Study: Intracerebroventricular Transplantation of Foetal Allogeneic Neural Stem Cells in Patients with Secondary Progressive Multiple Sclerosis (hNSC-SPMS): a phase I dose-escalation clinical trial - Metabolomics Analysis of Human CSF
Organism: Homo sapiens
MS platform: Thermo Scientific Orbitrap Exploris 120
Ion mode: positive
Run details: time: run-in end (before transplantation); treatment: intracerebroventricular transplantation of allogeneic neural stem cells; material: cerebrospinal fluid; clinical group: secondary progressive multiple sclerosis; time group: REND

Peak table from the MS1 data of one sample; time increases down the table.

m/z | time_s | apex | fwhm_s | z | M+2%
87.0918 | 140 | 1.1e5 | 1 | - | -
369.3516 | 140 | 9.2e4 | 7 | - | -
99.0138 | 140 | 7.7e4 | 3 | - | -
111.0919 | 140 | 6.0e4 | 5 | - | -
449.1639 | 140 | 2.6e5 | 1 | - | -
927.2504 | 140 | 1.3e5 | 4 | 1 | -
381.2612 | 140 | 9.2e4 | 1 | - | -
304.8944 | 140 | 7.5e4 | 5 | - | -
319.2244 | 140 | 5.6e4 | 6 | - | -
80.0495 | 141 | 3.2e5 | 8 | - | -
105.9537 | 141 | 1.9e5 | 6 | - | -
440.2433 | 141 | 1.7e5 | 1 | - | -
309.2061 | 141 | 1.4e5 | 1 | - | -
145.9792 | 141 | 1.2e5 | 6 | - | -
397.2010 | 141 | 2.8e5 | 1 | - | -
442.2589 | 141 | 2.3e5 | 1 | - | -
431.2981 | 141 | 1.1e5 | 2 | - | -
197.1536 | 141 | 7.5e4 | 1 | - | -
263.1279 | 141 | 6.4e4 | 1 | - | -
426.3426 | 141 | 6.3e4 | 2 | - | -
209.1536 | 141 | 3.7e5 | 1 | - | -
387.2718 | 141 | 1.8e5 | 1 | - | -
393.2613 | 141 | 8.3e4 | 4 | 1 | -
382.3164 | 141 | 4.9e4 | 1 | - | -
637.1091 | 142 | 3.8e5 | 1 | 1 | -
343.2455 | 142 | 3.7e5 | 1 | 1 | -
243.1356 | 142 | 1.4e5 | 1 | - | -
579.1057 | 142 | 8.2e4 | 3 | 1 | 44
597.1166 | 142 | 5.7e4 | 1 | - | -
267.1720 | 142 | 6.4e5 | 1 | 1 | -
289.1540 | 142 | 6.2e5 | 1 | 1 | -
299.2194 | 142 | 4.4e5 | 1 | - | -
113.0711 | 142 | 4.0e5 | 2 | - | -
249.1850 | 142 | 3.8e5 | 1 | 1 | -
211.1094 | 142 | 1.1e5 | 1 | - | -
330.1805 | 142 | 8.3e4 | 1 | - | -
103.9555 | 142 | 3.6e5 | 5 | - | -
241.1774 | 142 | 2.7e5 | 1 | - | -
235.1693 | 143 | 4.1e5 | 1 | - | -
147.9837 | 143 | 3.2e5 | 8 | - | -
381.2612 | 143 | 9.5e4 | 1 | - | -
577.1062 | 143 | 7.6e4 | 1 | - | -
762.1809 | 143 | 5.9e4 | 2 | 1 | 47
335.2194 | 143 | 5.7e4 | 4 | - | -
99.0137 | 143 | 5.1e4 | 2 | - | -
559.1316 | 143 | 3.6e5 | 4 | - | -
396.2802 | 143 | 3.4e5 | 1 | - | -
487.0921 | 143 | 3.2e5 | 1 | - | -
355.2844 | 143 | 2.8e5 | 1 | - | -
561.1280 | 143 | 1.0e5 | 2 | 1 | -
745.1545 | 143 | 7.0e4 | 2 | 1 | 47
489.0885 | 143 | 6.3e4 | 1 | - | -
357.3001 | 143 | 3.7e5 | 1 | 1 | -
83.0605 | 143 | 2.0e5 | 2 | - | -
375.3105 | 143 | 7.9e4 | 1 | - | -
339.2894 | 143 | 7.3e4 | 1 | - | -
593.1582 | 143 | 5.6e4 | 3 | 1 | -
422.2879 | 143 | 4.9e4 | 2 | - | -
200.2009 | 143 | 4.8e4 | 1 | - | -
124.0871 | 143 | 3.1e5 | 2 | - | -
465.2801 | 143 | 1.4e5 | 1 | - | -
465.0133 | 144 | 9.8e4 | 2 | 1 | -
835.6673 | 144 | 8.6e4 | 1 | 1 | -
218.9197 | 144 | 4.9e4 | 3 | - | -
242.5325 | 144 | 4.5e4 | 2 | - | -
158.9641 | 144 | 6.8e5 | 5 | - | -
298.0820 | 144 | 6.6e5 | 1 | 1 | 9
362.9265 | 144 | 5.5e5 | 4 | - | -
135.0030 | 144 | 5.2e5 | 1 | - | -
149.0449 | 144 | 5.1e5 | 1 | - | -
406.1385 | 144 | 4.9e5 | 2 | 1 | 16
430.9139 | 144 | 4.2e5 | 4 | - | -
443.0313 | 144 | 3.8e5 | 1 | 1 | 21
190.0714 | 144 | 3.5e5 | 1 | - | -
365.1360 | 144 | 3.2e5 | 2 | 1 | -
415.0873 | 144 | 3.1e5 | 1 | - | -
294.9390 | 144 | 2.6e5 | 5 | - | -
270.9777 | 144 | 2.0e5 | 1 | - | -
741.1959 | 144 | 1.8e5 | 1 | 1 | -
433.0756 | 144 | 1.7e5 | 1 | - | -
216.9227 | 144 | 1.5e5 | 6 | - | -
427.0678 | 144 | 1.5e5 | 1 | - | -
833.6516 | 144 | 1.2e5 | 2 | 1 | -
877.5746 | 144 | 1.1e5 | 1 | 1 | -
766.5729 | 144 | 1.1e5 | 1 | 1 | -
816.5881 | 144 | 1.0e5 | 1 | 1 | -
790.5728 | 144 | 9.5e4 | 1 | 1 | -
168.0550 | 144 | 9.3e4 | 2 | - | -
756.5520 | 144 | 9.2e4 | 1 | - | -
792.5891 | 144 | 8.7e4 | 1 | - | -
807.6356 | 144 | 8.4e4 | 1 | - | -
396.0705 | 144 | 7.8e4 | 1 | - | -
919.5458 | 144 | 7.1e4 | 1 | - | -
901.5744 | 144 | 6.9e4 | 2 | 1 | -
818.6041 | 144 | 6.1e4 | 2 | 1 | -
852.5611 | 144 | 6.0e4 | 2 | - | -
547.0698 | 144 | 5.9e4 | 1 | - | -
375.0949 | 144 | 5.7e4 | 1 | - | -
858.5989 | 144 | 5.1e4 | 1 | - | -
80.9478 | 144 | 5.1e4 | 1 | - | -
313.2350 | 144 | 5.0e4 | 2 | - | -
944.5579 | 144 | 4.9e4 | 2 | - | -
150.0444 | 144 | 4.8e4 | 1 | - | -
779.6044 | 144 | 4.7e4 | 1 | - | -
780.5528 | 144 | 4.6e4 | 1 | - | -
753.5881 | 144 | 4.6e4 | 1 | - | -
393.1055 | 144 | 7.2e4 | 1 | - | -
634.8766 | 144 | 6.8e4 | 3 | - | -
373.3506 | 144 | 5.2e4 | 3 | - | -
373.2949 | 144 | 4.1e5 | 1 | - | -
390.3216 | 144 | 3.5e5 | 1 | - | -
463.2644 | 144 | 2.5e5 | 1 | 1 | -
69.0447 | 144 | 9.4e4 | 2 | - | -
599.2399 | 144 | 6.0e4 | 1 | - | -
88.1122 | 144 | 5.5e4 | 4 | - | -
383.2041 | 145 | 4.0e5 | 1 | 1 | -
239.0949 | 145 | 3.4e5 | 1 | - | -
555.0796 | 145 | 1.6e5 | 1 | - | -
776.2324 | 145 | 8.9e4 | 2 | - | -
239.6644 | 145 | 2.1e5 | 1 | 2 | -
372.3473 | 145 | 1.8e5 | 6 | - | -
221.0844 | 145 | 1.6e5 | 1 | - | -
478.3220 | 145 | 5.6e5 | 4 | - | -
547.0591 | 145 | 1.2e5 | 1 | - | -
249.0585 | 145 | 9.6e4 | 1 | - | -
577.3925 | 146 | 7.3e4 | 1 | - | -
213.1418 | 146 | 5.0e4 | 2 | - | -
637.1088 | 146 | 5.6e5 | 1 | 1 | 31
539.1292 | 146 | 5.3e5 | 1 | - | -
370.0570 | 146 | 1.8e5 | 2 | - | -
150.1277 | 146 | 1.1e5 | 4 | - | -
188.0921 | 146 | 8.0e4 | 2 | - | -
432.0855 | 146 | 2.0e5 | 3 | - | -
207.0324 | 146 | 1.7e5 | 3 | - | -
301.0587 | 146 | 1.5e5 | 3 | - | -
371.0563 | 146 | 1.3e5 | 2 | - | -
299.0617 | 147 | 7.0e5 | 4 | - | -
356.0692 | 147 | 4.3e5 | 2 | - | -
465.1276 | 147 | 3.7e5 | 2 | - | -
382.0444 | 147 | 3.7e5 | 3 | - | -
279.1592 | 147 | 2.9e5 | 1 | - | -
734.2422 | 147 | 2.4e5 | 3 | - | -
479.3253 | 147 | 2.1e5 | 5 | - | -
489.3403 | 147 | 1.8e5 | 2 | - | -
655.1413 | 147 | 1.5e5 | 3 | - | -
779.1538 | 147 | 1.5e5 | 4 | - | -
671.1534 | 147 | 1.4e5 | 1 | - | -
317.0899 | 147 | 1.2e5 | 2 | - | -
723.1435 | 147 | 6.8e5 | 5 | 1 | 58
359.0286 | 147 | 5.0e5 | 2 | - | -
692.1460 | 147 | 4.1e5 | 2 | 1 | 40
556.1560 | 147 | 3.8e5 | 1 | 1 | -
357.0671 | 147 | 3.3e5 | 3 | - | -
726.1417 | 147 | 3.0e5 | 3 | 1 | -
300.0613 | 147 | 1.9e5 | 3 | - | -
739.1062 | 147 | 1.9e5 | 3 | - | -
109.0226 | 147 | 1.8e5 | 5 | - | -
741.1058 | 147 | 1.6e5 | 2 | - | -
261.1309 | 147 | 1.2e5 | 2 | - | -
731.2272 | 147 | 1.1e5 | 3 | - | -
264.0903 | 147 | 1.1e5 | 3 | - | -
285.0096 | 147 | 7.9e4 | 2 | - | -
728.2294 | 147 | 7.7e5 | 4 | - | -
315.0930 | 147 | 6.1e5 | 3 | - | -
520.1391 | 147 | 3.6e5 | 3 | - | -
843.1440 | 147 | 3.4e5 | 4 | 1 | 56
464.1307 | 147 | 3.3e5 | 3 | - | -
447.1000 | 147 | 3.0e5 | 2 | - | -
298.0864 | 147 | 1.7e5 | 2 | - | -
727.2111 | 147 | 1.5e5 | 3 | - | -
374.0980 | 147 | 1.3e5 | 3 | - | -
678.1233 | 147 | 1.1e5 | 2 | - | -
224.0632 | 147 | 7.3e5 | 2 | - | -
654.1434 | 147 | 4.8e5 | 3 | - | -
448.1169 | 147 | 4.3e5 | 2 | - | -
521.1362 | 147 | 3.8e5 | 2 | - | -
281.0513 | 147 | 3.6e5 | 3 | - | -
308.0257 | 147 | 3.5e5 | 2 | - | -
521.1182 | 147 | 3.5e5 | 2 | - | -
732.1485 | 147 | 3.3e5 | 4 | 1 | -
322.0777 | 147 | 3.1e5 | 4 | - | -
691.1389 | 147 | 2.8e5 | 4 | - | -
449.1142 | 147 | 2.3e5 | 2 | - | -
249.0585 | 147 | 1.9e5 | 1 | - | -
740.1073 | 147 | 1.7e5 | 3 | - | -
316.0924 | 147 | 1.7e5 | 3 | - | -
373.0806 | 147 | 1.6e5 | 3 | - | -
225.0430 | 147 | 1.4e5 | 2 | - | -
383.0449 | 147 | 1.0e5 | 3 | - | -
769.1160 | 147 | 8.1e4 | 3 | - | -
326.3782 | 148 | 6.9e5 | 4 | 1 | -
357.2612 | 148 | 6.3e5 | 2 | - | -
313.2350 | 148 | 5.5e5 | 2 | - | -
522.1186 | 148 | 2.1e5 | 2 | - | -
716.2290 | 148 | 1.4e5 | 4 | - | -
79.0291 | 148 | 1.2e5 | 5 | - | -
729.2299 | 148 | 6.5e5 | 3 | 1 | -
355.2842 | 148 | 2.7e5 | 1 | - | -
846.1424 | 148 | 9.4e4 | 4 | - | -
110.5217 | 148 | 1.3e5 | 1 | - | -
